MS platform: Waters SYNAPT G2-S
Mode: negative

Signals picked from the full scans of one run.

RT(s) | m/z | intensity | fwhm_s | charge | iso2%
59 | 477.117 | 1.9e3 | 4 | 1 | -
59 | 219.990 | 1.9e3 | 8 | - | -
59 | 130.997 | 1.7e3 | 4 | - | -
59 | 206.995 | 1.5e3 | 7 | - | -
59 | 131.082 | 1.1e3 | 6 | - | -
59 | 154.997 | 6.6e2 | 7 | - | -
59 | 305.046 | 5.9e2 | 5 | - | -
59 | 427.003 | 4.8e2 | 5 | - | -
59 | 417.030 | 4.2e2 | 7 | - | -
59 | 292.047 | 4.1e2 | 11 | - | -
59 | 361.038 | 2.8e2 | 12 | - | -
60 | 419.113 | 3.6e3 | 3 | 1 | -
60 | 467.082 | 2.0e3 | 8 | - | -
60 | 187.070 | 1.9e3 | 8 | - | -
60 | 331.063 | 1.7e3 | 7 | - | -
60 | 368.054 | 1.0e3 | 6 | - | -
60 | 184.984 | 6.8e2 | 5 | - | -
60 | 223.026 | 4.4e2 | 7 | - | -
61 | 455.079 | 3.8e3 | 3 | - | -
61 | 470.086 | 3.7e3 | 3 | 1 | -
61 | 195.031 | 3.3e3 | 4 | - | -
61 | 299.132 | 2.7e3 | 3 | - | -
61 | 102.055 | 2.4e3 | 4 | - | -
61 | 148.032 | 2.3e3 | 3 | - | -
61 | 622.162 | 1.8e3 | 5 | - | -
61 | 141.018 | 1.7e3 | 7 | - | -
61 | 151.039 | 1.5e3 | 8 | - | -
61 | 615.216 | 1.5e3 | 4 | - | -
61 | 181.011 | 1.2e3 | 4 | - | -
61 | 424.042 | 1.1e3 | 5 | - | -
61 | 321.078 | 1.1e3 | 5 | - | -
61 | 100.076 | 9.4e2 | 7 | - | -
61 | 169.049 | 8.6e2 | 3 | - | -
61 | 103.039 | 6.8e2 | 4 | - | -
61 | 216.049 | 2.7e2 | 8 | - | -
61 | 297.017 | 2.5e2 | 8 | - | -
62 | 142.050 | 3.7e3 | 4 | - | -
62 | 100.039 | 2.7e3 | 3 | - | -
62 | 283.137 | 2.2e3 | 3 | - | -
62 | 243.059 | 2.2e3 | 5 | - | -
62 | 293.030 | 1.6e3 | 6 | - | -
62 | 324.071 | 1.5e3 | 4 | - | -
62 | 186.039 | 1.4e3 | 4 | - | -
62 | 177.039 | 1.2e3 | 4 | - | -
62 | 202.070 | 7.9e2 | 6 | - | -
62 | 115.003 | 7.4e2 | 7 | - | -
62 | 383.114 | 7.2e2 | 4 | - | -
62 | 254.977 | 3.3e2 | 19 | - | -
62 | 294.060 | 3.3e2 | 9 | - | -
62 | 290.084 | 3.3e2 | 5 | - | -
62 | 237.005 | 3.1e2 | 4 | - | -
63 | 189.039 | 3.7e3 | 5 | - | -
63 | 342.115 | 3.2e3 | 3 | - | -
63 | 381.045 | 2.8e3 | 6 | - | -
63 | 329.046 | 1.5e3 | 4 | - | -
63 | 551.153 | 1.3e3 | 5 | - | -
63 | 178.035 | 1.2e3 | 6 | - | -
63 | 133.050 | 9.0e2 | 6 | - | -
63 | 470.123 | 7.1e2 | 4 | - | -
63 | 167.019 | 4.9e2 | 8 | - | -
63 | 163.039 | 4.7e2 | 6 | - | -
63 | 254.980 | 4.2e2 | 17 | - | -
63 | 345.021 | 3.0e2 | 8 | - | -
64 | 113.024 | 4.1e3 | 9 | - | -
64 | 180.065 | 3.5e3 | 4 | - | -
64 | 201.086 | 1.8e3 | 5 | - | -
64 | 231.096 | 1.5e3 | 4 | - | -
64 | 279.069 | 1.3e3 | 5 | - | -
64 | 307.020 | 1.3e3 | 6 | - | -
64 | 168.980 | 1.1e3 | 8 | - | -
64 | 364.121 | 8.9e2 | 5 | - | -
64 | 303.080 | 8.8e2 | 8 | - | -
64 | 192.052 | 8.7e2 | 4 | - | -
64 | 554.073 | 6.5e2 | 3 | - | -
64 | 479.094 | 5.1e2 | 13 | - | -
64 | 497.103 | 4.8e2 | 5 | - | -
64 | 355.061 | 4.4e2 | 10 | - | -
65 | 282.002 | 3.8e3 | 7 | - | -
65 | 351.115 | 3.5e3 | 4 | - | -
65 | 160.060 | 2.6e3 | 3 | - | -
65 | 253.036 | 2.3e3 | 4 | - | -
65 | 354.078 | 1.9e3 | 4 | - | -
65 | 131.034 | 9.9e2 | 8 | - | -
65 | 358.022 | 7.4e2 | 4 | - | -
65 | 295.057 | 6.4e2 | 7 | - | -
65 | 150.969 | 3.0e2 | 4 | - | -
66 | 581.162 | 4.4e3 | 5 | 1 | -
66 | 257.075 | 2.3e3 | 7 | - | -
66 | 217.974 | 2.1e3 | 6 | - | -
66 | 234.989 | 2.0e3 | 4 | - | -
66 | 173.985 | 2.0e3 | 7 | - | -
66 | 193.034 | 1.3e3 | 5 | - | -
66 | 396.049 | 1.2e3 | 7 | - | -
66 | 310.093 | 1.1e3 | 5 | - | -
66 | 128.071 | 8.8e2 | 5 | - | -
66 | 257.024 | 8.4e2 | 5 | - | -
66 | 236.056 | 8.1e2 | 9 | - | -
66 | 355.063 | 7.8e2 | 15 | - | -
66 | 138.018 | 5.4e2 | 5 | - | -
66 | 325.051 | 4.8e2 | 7 | - | -
